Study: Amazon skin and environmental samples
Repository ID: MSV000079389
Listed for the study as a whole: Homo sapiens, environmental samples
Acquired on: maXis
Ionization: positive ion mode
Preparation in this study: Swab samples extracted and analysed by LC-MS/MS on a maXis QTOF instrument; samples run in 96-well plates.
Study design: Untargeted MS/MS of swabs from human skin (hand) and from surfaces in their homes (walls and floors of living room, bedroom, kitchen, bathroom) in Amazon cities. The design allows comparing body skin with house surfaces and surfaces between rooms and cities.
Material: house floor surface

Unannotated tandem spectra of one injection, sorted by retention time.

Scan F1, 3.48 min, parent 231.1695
87.0565 -> 12
99.0819 -> 11
143.1232 -> 11
149.1349 -> 9
168.1060 -> 9
171.1367 -> 10
172.0976 -> 10
213.1250 -> 9
215.1300 -> 7
231.1707 -> 100

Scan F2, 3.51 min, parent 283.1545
99.0453 -> 32
143.1063 -> 18
165.0928 -> 29
183.1001 -> 31
201.1272 -> 15
249.1498 -> 17
265.1399 -> 14
265.1801 -> 21
266.1796 -> 23
283.1505 -> 100

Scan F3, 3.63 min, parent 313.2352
107.0487 -> 63
109.1004 -> 41
133.0636 -> 42
143.1080 -> 45
277.2168 -> 56
279.1389 -> 53
295.1901 -> 53
295.2278 -> 47
297.1484 -> 42
313.2336 -> 100

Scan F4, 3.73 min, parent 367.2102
151.1118 -> 9
183.1015 -> 10
195.0971 -> 12
205.1321 -> 11
251.1264 -> 27
307.1918 -> 9
331.2283 -> 19
349.2017 -> 20
365.1901 -> 42
367.2087 -> 100

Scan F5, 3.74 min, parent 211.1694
99.0442 -> 100
107.0857 -> 54
133.1001 -> 49
135.1175 -> 52
151.1125 -> 53
153.0916 -> 84
175.1500 -> 47
183.1402 -> 64
193.1572 -> 92
211.1674 -> 84

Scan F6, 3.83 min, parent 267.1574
110.0673 -> 10
114.0667 -> 14
139.0743 -> 10
167.1081 -> 9
177.0890 -> 10
191.1105 -> 10
233.1208 -> 10
249.1118 -> 11
249.1455 -> 12
267.1570 -> 100

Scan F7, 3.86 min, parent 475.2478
93.0709 -> 10
144.1021 -> 10
187.1102 -> 10
235.1706 -> 9
249.1429 -> 12
253.1444 -> 15
256.1546 -> 11
473.2475 -> 11
473.2914 -> 14
475.2488 -> 100

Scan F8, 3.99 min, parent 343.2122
75.0448 -> 51
97.0636 -> 39
105.0711 -> 39
125.0964 -> 37
151.1134 -> 34
169.1260 -> 47
289.1721 -> 36
309.2064 -> 80
325.1956 -> 78
343.2079 -> 100

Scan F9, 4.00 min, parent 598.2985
184.0737 -> 100
193.1210 -> 12
309.1628 -> 14
325.1991 -> 13
351.2089 -> 15
387.1451 -> 13
439.2001 -> 13
595.3438 -> 22
596.3450 -> 15
598.2960 -> 53

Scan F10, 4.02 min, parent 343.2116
97.0647 -> 68
99.0783 -> 43
125.0952 -> 56
143.1078 -> 78
153.0904 -> 41
154.1211 -> 63
273.1987 -> 43
307.1914 -> 71
325.1988 -> 47
343.2079 -> 100

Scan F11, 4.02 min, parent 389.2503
139.0746 -> 6
149.0217 -> 6
175.0711 -> 6
192.0766 -> 6
276.0782 -> 6
301.1601 -> 5
341.1502 -> 6
373.1869 -> 10
387.2366 -> 16
389.2527 -> 100

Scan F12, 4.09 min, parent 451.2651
105.0684 -> 12
137.0598 -> 11
161.0567 -> 16
245.1408 -> 13
284.1616 -> 12
299.0914 -> 16
335.1895 -> 14
417.2632 -> 12
449.2536 -> 34
451.2660 -> 100

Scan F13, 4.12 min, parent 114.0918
95.0847 -> 7
114.0913 -> 100

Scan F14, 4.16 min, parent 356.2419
99.0449 -> 9
123.0821 -> 10
125.0612 -> 10
125.0951 -> 10
135.1172 -> 12
232.1180 -> 11
279.1972 -> 10
337.2411 -> 10
339.2217 -> 10
356.2438 -> 100

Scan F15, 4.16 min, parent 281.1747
111.0831 -> 57
125.0892 -> 74
155.1044 -> 72
195.0976 -> 66
210.0791 -> 57
245.1552 -> 80
263.1194 -> 67
263.1632 -> 100
264.1656 -> 70
274.1782 -> 61

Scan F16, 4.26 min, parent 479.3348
149.0958 -> 3
191.1053 -> 4
230.1287 -> 3
249.1110 -> 3
249.1476 -> 8
251.1629 -> 100
252.1654 -> 11
293.1717 -> 4
477.2533 -> 11
477.2860 -> 8

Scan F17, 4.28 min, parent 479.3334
109.0664 -> 6
165.0915 -> 6
167.1091 -> 6
249.1483 -> 10
251.1614 -> 100
252.1670 -> 12
459.2404 -> 6
477.2473 -> 10
477.2616 -> 8
477.2767 -> 11

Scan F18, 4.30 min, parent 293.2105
119.0877 -> 33
159.1172 -> 42
192.1082 -> 39
197.1656 -> 32
209.1152 -> 64
251.1278 -> 37
275.2005 -> 53
277.1883 -> 48
277.2188 -> 46
293.2086 -> 100

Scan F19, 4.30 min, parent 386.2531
138.1264 -> 22
198.1494 -> 33
212.1398 -> 23
216.1597 -> 40
277.2140 -> 33
351.2231 -> 24
351.2535 -> 34
368.2491 -> 28
369.2564 -> 29
386.2539 -> 100

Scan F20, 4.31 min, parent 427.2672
83.0499 -> 15
107.0863 -> 13
109.0651 -> 28
209.1570 -> 13
275.1270 -> 19
393.2332 -> 13
410.2397 -> 15
425.2054 -> 15
425.2492 -> 14
427.2645 -> 100

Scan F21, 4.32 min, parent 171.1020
85.0640 -> 9
93.0682 -> 16
97.0280 -> 8
99.0443 -> 24
101.0236 -> 24
107.0851 -> 29
111.0448 -> 23
135.0768 -> 15
153.0900 -> 20
171.1031 -> 100

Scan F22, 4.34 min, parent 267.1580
111.0813 -> 18
123.0808 -> 19
131.0824 -> 17
137.0973 -> 16
149.1303 -> 22
211.0620 -> 18
233.1926 -> 17
249.1524 -> 28
251.2013 -> 23
267.1570 -> 100

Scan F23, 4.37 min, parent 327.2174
107.0860 -> 79
137.0606 -> 80
171.1028 -> 100
223.1337 -> 70
275.1641 -> 69
275.1987 -> 98
285.2797 -> 85
291.1982 -> 75
309.1685 -> 73
310.2150 -> 75

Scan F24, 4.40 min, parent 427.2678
99.0431 -> 66
114.0693 -> 45
117.0909 -> 50
125.0989 -> 50
149.0977 -> 53
227.1281 -> 46
251.1646 -> 66
381.1911 -> 47
411.2470 -> 47
427.2648 -> 100

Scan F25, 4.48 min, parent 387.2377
125.0961 -> 34
133.0867 -> 20
149.0983 -> 23
155.1055 -> 21
171.0975 -> 22
277.2222 -> 26
291.2039 -> 38
385.2770 -> 39
385.2823 -> 38
387.2389 -> 100

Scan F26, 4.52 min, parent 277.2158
93.0682 -> 35
95.0916 -> 26
107.0844 -> 33
109.1045 -> 23
149.0225 -> 27
175.1503 -> 21
179.1419 -> 27
201.1633 -> 36
261.2059 -> 24
277.2138 -> 100

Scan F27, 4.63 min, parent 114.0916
95.0479 -> 5
114.0910 -> 100

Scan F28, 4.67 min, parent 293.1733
123.0408 -> 32
135.0844 -> 28
147.1197 -> 24
155.1098 -> 26
233.1456 -> 24
235.1297 -> 45
275.2009 -> 24
277.1825 -> 23
277.2171 -> 26
293.1720 -> 100

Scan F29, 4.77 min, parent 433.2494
167.1066 -> 11
227.1281 -> 32
228.1335 -> 10
245.1372 -> 30
415.2322 -> 25
416.2371 -> 11
416.2988 -> 9
431.1922 -> 10
431.2632 -> 25
433.2552 -> 100

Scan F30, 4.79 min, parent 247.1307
94.0658 -> 10
137.0978 -> 9
140.0583 -> 8
143.1027 -> 9
173.1008 -> 8
205.1322 -> 11
229.1299 -> 9
231.1003 -> 9
237.0220 -> 8
247.1306 -> 100

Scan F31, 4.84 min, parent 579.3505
181.1253 -> 12
251.1313 -> 11
267.1925 -> 11
308.1939 -> 12
441.2078 -> 11
463.2650 -> 20
464.2778 -> 12
576.3194 -> 11
577.3376 -> 44
579.3505 -> 100

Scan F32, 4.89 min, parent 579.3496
99.0450 -> 10
207.1371 -> 11
267.1579 -> 12
335.1802 -> 11
437.2530 -> 13
463.2663 -> 14
519.2879 -> 12
523.2059 -> 14
577.3339 -> 81
579.3476 -> 100

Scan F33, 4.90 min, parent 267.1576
95.0828 -> 10
121.1029 -> 9
125.0872 -> 10
131.0442 -> 8
147.1189 -> 8
151.1099 -> 9
206.1504 -> 10
248.1313 -> 9
251.1996 -> 11
267.1564 -> 100

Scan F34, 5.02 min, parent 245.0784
172.0589 -> 15
172.1058 -> 12
191.1421 -> 14
199.1105 -> 13
207.0513 -> 15
209.1594 -> 22
217.1612 -> 12
221.0967 -> 13
228.1272 -> 13
245.0765 -> 100

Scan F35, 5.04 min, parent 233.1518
87.0437 -> 9
95.0847 -> 6
100.0904 -> 6
129.0695 -> 6
130.1218 -> 6
172.0972 -> 12
211.0900 -> 6
213.1022 -> 6
216.1165 -> 6
233.1511 -> 100

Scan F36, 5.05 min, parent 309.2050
107.0843 -> 76
123.1160 -> 58
133.1050 -> 59
143.1052 -> 58
193.1220 -> 100
261.1884 -> 62
275.2032 -> 64
291.1958 -> 58
291.2508 -> 98
307.1851 -> 69

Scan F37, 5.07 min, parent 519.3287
123.0794 -> 9
139.0742 -> 10
184.0759 -> 27
277.1424 -> 12
309.1662 -> 9
351.2544 -> 9
431.2761 -> 10
503.3302 -> 13
517.3101 -> 37
519.3278 -> 100

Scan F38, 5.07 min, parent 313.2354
105.0706 -> 20
187.1037 -> 18
205.0856 -> 25
207.1369 -> 15
259.2095 -> 20
278.2278 -> 19
279.1950 -> 20
295.1970 -> 16
295.2232 -> 33
313.2365 -> 100

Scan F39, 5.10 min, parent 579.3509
145.1034 -> 13
227.1266 -> 14
379.2115 -> 16
435.2347 -> 11
463.2650 -> 18
521.3106 -> 17
543.3685 -> 14
576.3257 -> 11
577.3372 -> 76
579.3485 -> 100

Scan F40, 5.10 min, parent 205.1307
87.0371 -> 13
101.0593 -> 14
121.1010 -> 14
159.1141 -> 15
178.1234 -> 14
181.0581 -> 14
183.1211 -> 16
193.1017 -> 16
201.0976 -> 14
205.1282 -> 100

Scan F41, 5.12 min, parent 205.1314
130.0834 -> 18
141.0910 -> 22
151.1051 -> 24
159.1118 -> 17
165.1285 -> 21
169.0861 -> 17
183.0864 -> 19
192.1124 -> 22
201.0999 -> 22
205.1292 -> 100

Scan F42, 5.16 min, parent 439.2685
119.0876 -> 36
125.0952 -> 38
155.1419 -> 26
169.0885 -> 29
179.1059 -> 33
229.1578 -> 27
420.2701 -> 26
437.2520 -> 50
437.2845 -> 34
439.2704 -> 100

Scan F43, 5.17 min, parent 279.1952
93.0678 -> 37
149.0254 -> 100
149.1305 -> 44
175.1445 -> 42
183.1015 -> 32
219.1344 -> 37
243.2064 -> 43
249.1159 -> 32
261.1811 -> 50
279.1917 -> 64

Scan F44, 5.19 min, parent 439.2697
107.0857 -> 34
121.0621 -> 26
125.0936 -> 47
171.1034 -> 28
181.0822 -> 26
183.0996 -> 23
184.0732 -> 42
223.1342 -> 23
437.2783 -> 55
439.2677 -> 100

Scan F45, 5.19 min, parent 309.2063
125.0971 -> 55
209.1137 -> 39
237.1082 -> 40
255.1247 -> 46
273.1832 -> 46
275.2000 -> 44
291.1937 -> 45
292.1946 -> 37
293.2095 -> 61
309.2086 -> 100

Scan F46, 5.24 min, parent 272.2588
104.0727 -> 12
139.0721 -> 7
147.1152 -> 8
166.0750 -> 7
193.1968 -> 7
212.2379 -> 11
215.1154 -> 7
235.2109 -> 10
255.1918 -> 17
272.2561 -> 100

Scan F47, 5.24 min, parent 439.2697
97.1005 -> 32
101.0994 -> 20
125.0955 -> 44
127.1135 -> 27
209.1162 -> 21
227.1301 -> 25
274.1886 -> 28
399.1874 -> 22
409.7546 -> 21
439.2663 -> 100

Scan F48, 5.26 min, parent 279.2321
93.0678 -> 53
95.0857 -> 51
109.1005 -> 49
113.0934 -> 50
125.0592 -> 100
149.0232 -> 98
173.1316 -> 61
261.1851 -> 54
261.2224 -> 64
279.2295 -> 90

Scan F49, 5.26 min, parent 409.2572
125.0969 -> 12
138.0634 -> 11
167.1065 -> 17
171.1342 -> 10
191.1024 -> 9
249.1471 -> 10
389.2667 -> 9
393.3046 -> 10
407.2408 -> 9
409.2573 -> 100

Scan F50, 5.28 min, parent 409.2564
99.0432 -> 9
109.0653 -> 9
121.1026 -> 10
203.1459 -> 9
223.1315 -> 9
266.1827 -> 11
375.2541 -> 13
391.2456 -> 11
393.2650 -> 10
409.2551 -> 100

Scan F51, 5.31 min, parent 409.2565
97.0646 -> 30
123.0786 -> 27
209.1543 -> 20
223.1345 -> 35
391.2570 -> 21
393.2639 -> 19
407.2023 -> 21
407.2462 -> 22
407.3596 -> 25
409.2575 -> 100

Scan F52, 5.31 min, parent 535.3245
104.1058 -> 25
159.1017 -> 15
184.0740 -> 63
193.1211 -> 19
225.1075 -> 15
277.1443 -> 18
533.3076 -> 44
533.3498 -> 22
533.3845 -> 32
535.3257 -> 100

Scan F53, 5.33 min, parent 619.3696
117.0931 -> 34
171.1014 -> 37
201.1141 -> 31
227.1262 -> 41
249.1458 -> 27
333.2015 -> 25
377.2344 -> 28
476.2756 -> 25
617.3584 -> 65
619.3752 -> 100

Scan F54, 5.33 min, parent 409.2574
133.1028 -> 17
153.0886 -> 16
157.1243 -> 12
167.1075 -> 11
171.1189 -> 11
173.1167 -> 14
203.1480 -> 11
249.1534 -> 11
407.2431 -> 11
409.2554 -> 100

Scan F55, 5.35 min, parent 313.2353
95.0844 -> 23
105.0675 -> 19
125.0931 -> 19
155.1127 -> 20
183.0927 -> 16
261.2262 -> 20
277.1780 -> 18
277.2137 -> 24
279.2347 -> 32
313.2360 -> 100

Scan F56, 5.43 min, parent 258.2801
121.0995 -> 10
138.0775 -> 7
145.0978 -> 7
184.1181 -> 9
186.1170 -> 10
197.1351 -> 13
200.0572 -> 7
225.0779 -> 9
241.1817 -> 7
258.2785 -> 100

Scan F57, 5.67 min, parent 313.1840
119.0841 -> 19
159.0170 -> 20
173.1173 -> 22
185.0239 -> 21
195.1376 -> 27
277.2147 -> 29
279.2354 -> 19
295.1949 -> 28
295.2269 -> 23
313.1844 -> 100

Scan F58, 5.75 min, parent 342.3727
105.0675 -> 4
109.1016 -> 3
121.1005 -> 3
151.1116 -> 3
184.2071 -> 3
186.2191 -> 3
202.2141 -> 4
322.2701 -> 3
323.2208 -> 3
342.3729 -> 100

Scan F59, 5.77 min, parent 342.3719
105.0709 -> 4
109.1003 -> 5
119.0840 -> 4
151.1147 -> 6
153.0909 -> 6
155.1057 -> 5
169.1169 -> 5
197.1180 -> 5
326.2032 -> 4
342.3725 -> 100

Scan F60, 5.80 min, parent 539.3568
109.1004 -> 59
125.0945 -> 97
133.1011 -> 51
143.1071 -> 67
227.1276 -> 62
399.2373 -> 51
503.3334 -> 69
521.3136 -> 88
523.3615 -> 66
539.3549 -> 100

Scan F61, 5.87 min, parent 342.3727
109.0668 -> 5
171.1225 -> 4
184.2078 -> 4
186.2189 -> 9
210.2216 -> 4
245.2275 -> 4
302.2804 -> 4
340.2615 -> 6
340.3576 -> 38
342.3725 -> 100

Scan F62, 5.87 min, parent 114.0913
79.0570 -> 7
114.0924 -> 100

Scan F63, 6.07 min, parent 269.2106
97.1050 -> 46
135.1186 -> 51
153.1280 -> 51
155.1092 -> 73
156.1109 -> 100
223.2082 -> 61
224.2078 -> 49
251.1985 -> 84
252.2062 -> 55
269.2084 -> 65

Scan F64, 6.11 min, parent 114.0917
97.0841 -> 10
114.0917 -> 100

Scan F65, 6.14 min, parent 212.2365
98.9817 -> 12
107.0905 -> 13
121.1147 -> 15
127.1142 -> 12
137.0630 -> 12
153.0910 -> 14
154.1283 -> 14
175.1130 -> 13
177.0916 -> 16
212.2393 -> 100

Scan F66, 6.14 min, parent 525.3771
111.0786 -> 56
127.1100 -> 100
133.0867 -> 45
136.1174 -> 47
143.1084 -> 51
167.1039 -> 66
185.0227 -> 46
193.1587 -> 46
489.3637 -> 66
507.3575 -> 99

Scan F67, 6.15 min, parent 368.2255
91.0534 -> 12
171.0083 -> 8
199.0424 -> 9
277.2157 -> 12
327.1997 -> 100
328.2018 -> 21
329.1986 -> 10
345.2104 -> 93
346.2150 -> 21
351.2508 -> 19

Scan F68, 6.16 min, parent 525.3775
107.0861 -> 51
117.0924 -> 57
125.0957 -> 56
133.1029 -> 58
177.1297 -> 50
193.1627 -> 55
227.1657 -> 59
269.2078 -> 51
505.3622 -> 51
507.3719 -> 100

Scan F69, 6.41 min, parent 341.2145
91.0553 -> 14
123.1205 -> 14
159.0106 -> 17
163.0797 -> 16
171.0111 -> 18
186.2244 -> 20
321.2459 -> 15
323.2589 -> 16
339.2818 -> 14
341.2138 -> 100

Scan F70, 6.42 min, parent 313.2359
109.1005 -> 14
125.0943 -> 13
155.1038 -> 11
169.1248 -> 17
231.2064 -> 12
277.2186 -> 11
293.2225 -> 15
295.2270 -> 14
311.2916 -> 10
313.2343 -> 100

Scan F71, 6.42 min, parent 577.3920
123.0786 -> 6
135.1173 -> 5
145.1042 -> 6
177.1075 -> 4
286.3058 -> 5
386.2480 -> 5
389.2286 -> 5
431.2780 -> 5
575.3534 -> 5
577.3912 -> 100

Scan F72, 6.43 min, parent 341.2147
91.0526 -> 27
95.0848 -> 48
107.0871 -> 28
123.1139 -> 28
163.0753 -> 58
179.1482 -> 35
199.0443 -> 36
321.2406 -> 60
325.2809 -> 42
341.2148 -> 100

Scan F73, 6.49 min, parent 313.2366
155.1049 -> 26
210.1553 -> 18
218.1997 -> 19
233.2313 -> 25
269.2511 -> 24
277.2175 -> 45
295.2251 -> 28
311.1640 -> 18
311.2958 -> 29
313.2349 -> 100

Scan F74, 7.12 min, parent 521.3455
121.1016 -> 8
135.1111 -> 6
150.0633 -> 6
169.0886 -> 6
243.1244 -> 6
481.3179 -> 7
483.3510 -> 7
519.3473 -> 13
519.8420 -> 7
521.3452 -> 100

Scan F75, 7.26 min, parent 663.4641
133.0844 -> 5
213.2358 -> 5
227.1302 -> 9
313.2413 -> 5
326.3032 -> 5
409.3494 -> 5
661.4042 -> 8
661.4442 -> 11
661.9594 -> 5
663.4644 -> 100

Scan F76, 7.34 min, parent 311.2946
85.1024 -> 90
93.0735 -> 60
95.0865 -> 88
111.0833 -> 69
143.1112 -> 100
219.2095 -> 73
270.0628 -> 56
287.6996 -> 62
293.2828 -> 69
294.2840 -> 56

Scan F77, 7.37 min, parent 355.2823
109.1058 -> 12
111.1199 -> 13
195.0985 -> 19
198.1633 -> 14
275.2724 -> 18
313.2882 -> 14
331.3029 -> 14
353.2627 -> 15
353.3217 -> 11
355.2798 -> 100

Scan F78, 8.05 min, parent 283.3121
83.0985 -> 30
97.1184 -> 25
121.1227 -> 47
139.1371 -> 29
165.1927 -> 24
167.1719 -> 40
209.2265 -> 36
247.2836 -> 90
265.2994 -> 100
283.3107 -> 34

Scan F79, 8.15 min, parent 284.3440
85.1153 -> 9
115.0922 -> 6
121.1229 -> 5
125.1167 -> 4
135.1388 -> 5
191.2151 -> 7
213.2202 -> 7
248.2862 -> 6
265.2972 -> 18
284.3441 -> 100

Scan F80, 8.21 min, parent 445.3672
111.1125 -> 32
115.1128 -> 33
119.0874 -> 45
173.1295 -> 31
381.3572 -> 37
382.3542 -> 35
425.3322 -> 54
427.3512 -> 54
443.3365 -> 59
445.3612 -> 100

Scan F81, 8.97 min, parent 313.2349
85.1024 -> 3
91.0553 -> 4
99.1141 -> 3
113.1335 -> 6
128.1113 -> 3
154.1257 -> 4
157.1067 -> 3
191.0087 -> 4
230.0227 -> 4
313.2352 -> 100

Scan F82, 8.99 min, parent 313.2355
85.0988 -> 2
145.0956 -> 3
150.0902 -> 2
208.9495 -> 3
241.1940 -> 2
252.1813 -> 2
271.3124 -> 2
295.2020 -> 3
300.7012 -> 3
313.2357 -> 100

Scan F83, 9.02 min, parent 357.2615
107.0690 -> 6
111.0834 -> 4
113.0595 -> 3
206.0114 -> 4
235.0280 -> 4
289.1493 -> 4
312.1748 -> 3
329.8005 -> 3
355.2815 -> 15
357.2622 -> 100

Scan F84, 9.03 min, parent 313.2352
93.0706 -> 3
99.9671 -> 2
121.0993 -> 3
176.1298 -> 3
234.1477 -> 2
259.0944 -> 3
276.2033 -> 2
283.1753 -> 3
311.2197 -> 3
313.2349 -> 100

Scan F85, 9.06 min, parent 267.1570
101.0613 -> 13
121.0643 -> 5
172.0985 -> 14
173.1034 -> 5
185.1091 -> 5
186.1118 -> 31
187.1161 -> 5
231.1608 -> 5
249.1439 -> 9
267.1564 -> 100

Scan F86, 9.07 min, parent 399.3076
133.0958 -> 4
175.0129 -> 4
191.1461 -> 5
196.1228 -> 4
199.1468 -> 4
285.2599 -> 4
397.2856 -> 4
397.3825 -> 6
397.4172 -> 4
399.3088 -> 100

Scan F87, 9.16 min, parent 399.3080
100.0864 -> 7
105.0776 -> 5
145.1208 -> 6
146.1246 -> 10
167.0883 -> 6
215.1808 -> 7
299.1652 -> 8
369.1955 -> 5
397.3919 -> 8
399.3064 -> 100

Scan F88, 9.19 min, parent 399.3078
95.0827 -> 6
106.0744 -> 5
111.1150 -> 5
125.1314 -> 6
145.1217 -> 5
163.1449 -> 5
299.1636 -> 9
397.3428 -> 6
397.3878 -> 8
399.3078 -> 100

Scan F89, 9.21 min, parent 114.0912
96.0797 -> 10
114.0921 -> 100

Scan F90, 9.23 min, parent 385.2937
91.0554 -> 8
125.0938 -> 8
143.1052 -> 8
209.1966 -> 9
324.3641 -> 8
325.1774 -> 9
338.3430 -> 10
341.1806 -> 10
383.1980 -> 8
385.2938 -> 100

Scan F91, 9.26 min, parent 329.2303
81.0707 -> 10
140.0750 -> 14
187.2225 -> 12
229.1434 -> 12
239.0130 -> 10
287.9023 -> 12
309.2732 -> 12
312.2416 -> 13
327.2509 -> 12
329.2311 -> 100

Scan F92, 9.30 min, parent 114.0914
97.0626 -> 14
114.0915 -> 100

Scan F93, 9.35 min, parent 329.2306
124.0910 -> 13
190.1310 -> 8
205.0825 -> 8
289.1149 -> 12
290.1333 -> 8
291.1942 -> 8
294.1804 -> 11
327.2125 -> 9
327.2541 -> 16
329.2325 -> 100

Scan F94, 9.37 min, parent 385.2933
100.0787 -> 14
162.9998 -> 14
223.0397 -> 14
233.1728 -> 12
327.1386 -> 12
344.1793 -> 13
349.3473 -> 14
383.2748 -> 22
383.3112 -> 13
385.2937 -> 100

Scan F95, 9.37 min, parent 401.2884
85.0329 -> 6
139.0840 -> 5
164.0014 -> 5
177.1290 -> 6
199.0744 -> 6
205.0854 -> 6
215.1069 -> 5
399.1938 -> 5
399.3089 -> 89
401.2871 -> 100

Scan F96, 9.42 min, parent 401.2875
120.9857 -> 7
204.0615 -> 8
211.1479 -> 7
339.2141 -> 10
353.1922 -> 7
381.2337 -> 6
399.2510 -> 8
399.3086 -> 100
399.3702 -> 7
401.2871 -> 89

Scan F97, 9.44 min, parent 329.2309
109.1101 -> 7
115.0513 -> 7
127.1144 -> 10
190.9048 -> 8
293.2161 -> 7
294.2553 -> 9
312.1962 -> 11
327.2748 -> 7
327.3874 -> 15
329.2330 -> 100

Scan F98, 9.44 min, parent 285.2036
105.0656 -> 19
114.0894 -> 19
169.0268 -> 23
189.1262 -> 19
190.1008 -> 18
201.1019 -> 18
217.0847 -> 38
225.1228 -> 19
245.8821 -> 18
285.2020 -> 100

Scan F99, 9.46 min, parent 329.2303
162.9110 -> 9
164.1593 -> 11
167.0683 -> 9
189.1291 -> 12
248.9938 -> 10
327.1528 -> 11
327.1960 -> 13
327.2206 -> 10
327.3846 -> 19
329.2310 -> 100

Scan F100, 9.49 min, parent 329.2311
84.0805 -> 11
124.0889 -> 8
139.9906 -> 9
261.1344 -> 7
263.8917 -> 9
272.2011 -> 7
294.2112 -> 7
327.2967 -> 9
327.3824 -> 10
329.2317 -> 100

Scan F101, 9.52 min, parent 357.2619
159.1519 -> 3
172.1034 -> 2
215.1184 -> 4
223.1375 -> 2
258.1932 -> 2
315.3054 -> 3
354.0933 -> 2
355.1527 -> 4
355.2797 -> 21
357.2621 -> 100

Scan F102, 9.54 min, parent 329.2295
167.1066 -> 9
183.1052 -> 12
187.1246 -> 10
215.1796 -> 13
240.2718 -> 11
250.1147 -> 9
251.1565 -> 9
271.2372 -> 14
286.6859 -> 13
329.2309 -> 100

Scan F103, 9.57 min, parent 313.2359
171.1167 -> 2
173.1120 -> 2
181.1203 -> 2
214.1431 -> 2
230.1020 -> 2
247.1153 -> 2
294.2250 -> 3
311.2265 -> 2
311.3051 -> 3
313.2362 -> 100

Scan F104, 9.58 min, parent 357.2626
162.0648 -> 3
185.8870 -> 2
193.1199 -> 2
205.1027 -> 2
221.1083 -> 2
315.2425 -> 2
340.0942 -> 3
355.2821 -> 18
355.6969 -> 2
357.2633 -> 100

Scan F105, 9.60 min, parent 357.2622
122.0685 -> 2
148.9842 -> 2
169.0139 -> 2
219.1789 -> 2
231.0707 -> 2
247.0962 -> 2
321.1750 -> 2
341.3414 -> 2
355.2842 -> 14
357.2630 -> 100

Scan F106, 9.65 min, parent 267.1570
80.9491 -> 5
101.0598 -> 12
172.0962 -> 16
184.1074 -> 5
186.1138 -> 35
195.0861 -> 5
208.0973 -> 5
225.0989 -> 6
249.1469 -> 9
267.1586 -> 100

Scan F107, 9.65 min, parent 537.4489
185.1069 -> 7
270.2364 -> 13
283.2060 -> 8
311.2210 -> 32
312.2148 -> 8
495.3648 -> 8
534.3672 -> 10
535.3600 -> 10
535.4151 -> 16
537.4484 -> 100

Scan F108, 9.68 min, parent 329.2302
91.0593 -> 15
149.0715 -> 16
164.1159 -> 15
166.1033 -> 14
187.2308 -> 14
211.0990 -> 11
271.1719 -> 13
289.1553 -> 19
295.1875 -> 13
329.2286 -> 100

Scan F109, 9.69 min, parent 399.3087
97.1019 -> 5
118.9672 -> 3
167.0836 -> 3
188.9950 -> 3
293.1821 -> 3
300.0986 -> 3
329.1333 -> 3
397.1567 -> 3
397.2914 -> 6
399.3094 -> 100

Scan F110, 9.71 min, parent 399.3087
83.0881 -> 5
86.0977 -> 4
87.0411 -> 4
128.9591 -> 3
190.1118 -> 5
254.1081 -> 4
293.2163 -> 4
299.1675 -> 5
329.1660 -> 4
399.3091 -> 100

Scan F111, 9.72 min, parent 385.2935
98.0682 -> 7
109.0645 -> 9
217.0592 -> 8
233.1213 -> 13
268.2500 -> 8
343.1401 -> 8
383.2063 -> 8
383.2758 -> 8
383.3181 -> 13
385.2935 -> 100

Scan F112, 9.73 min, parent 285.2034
145.1198 -> 14
192.1182 -> 9
201.1217 -> 12
205.1965 -> 11
217.0807 -> 20
225.0275 -> 11
227.1276 -> 13
235.8917 -> 11
283.1460 -> 13
285.2039 -> 100

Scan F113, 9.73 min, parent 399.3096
124.0911 -> 4
176.1066 -> 4
199.0722 -> 3
254.1493 -> 3
265.1397 -> 3
273.1367 -> 4
361.2033 -> 4
375.7230 -> 4
397.1926 -> 6
399.3096 -> 100

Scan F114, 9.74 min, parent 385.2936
135.1199 -> 10
145.9256 -> 11
150.1465 -> 14
164.1568 -> 12
208.2148 -> 9
242.1649 -> 11
316.9141 -> 11
327.1492 -> 10
338.3364 -> 10
385.2941 -> 100

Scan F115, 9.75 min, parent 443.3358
170.0053 -> 6
261.1087 -> 7
306.1316 -> 6
309.1374 -> 7
333.2145 -> 8
399.0808 -> 6
411.2012 -> 7
425.3296 -> 11
441.3482 -> 11
443.3360 -> 100

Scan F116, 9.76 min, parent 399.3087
159.1019 -> 4
199.0716 -> 4
207.1003 -> 4
217.0620 -> 3
247.1307 -> 3
265.1396 -> 3
307.0540 -> 4
313.0575 -> 3
397.3480 -> 5
399.3091 -> 100

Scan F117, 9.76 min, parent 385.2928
121.0974 -> 7
177.1264 -> 8
222.1854 -> 8
231.0708 -> 7
246.1815 -> 6
252.1659 -> 7
260.1169 -> 6
273.0281 -> 6
338.3430 -> 7
385.2937 -> 100

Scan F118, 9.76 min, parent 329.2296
151.0760 -> 10
176.1118 -> 10
186.1362 -> 8
239.1147 -> 8
259.2007 -> 8
285.0861 -> 9
285.2875 -> 9
289.1555 -> 9
327.3784 -> 18
329.2278 -> 100
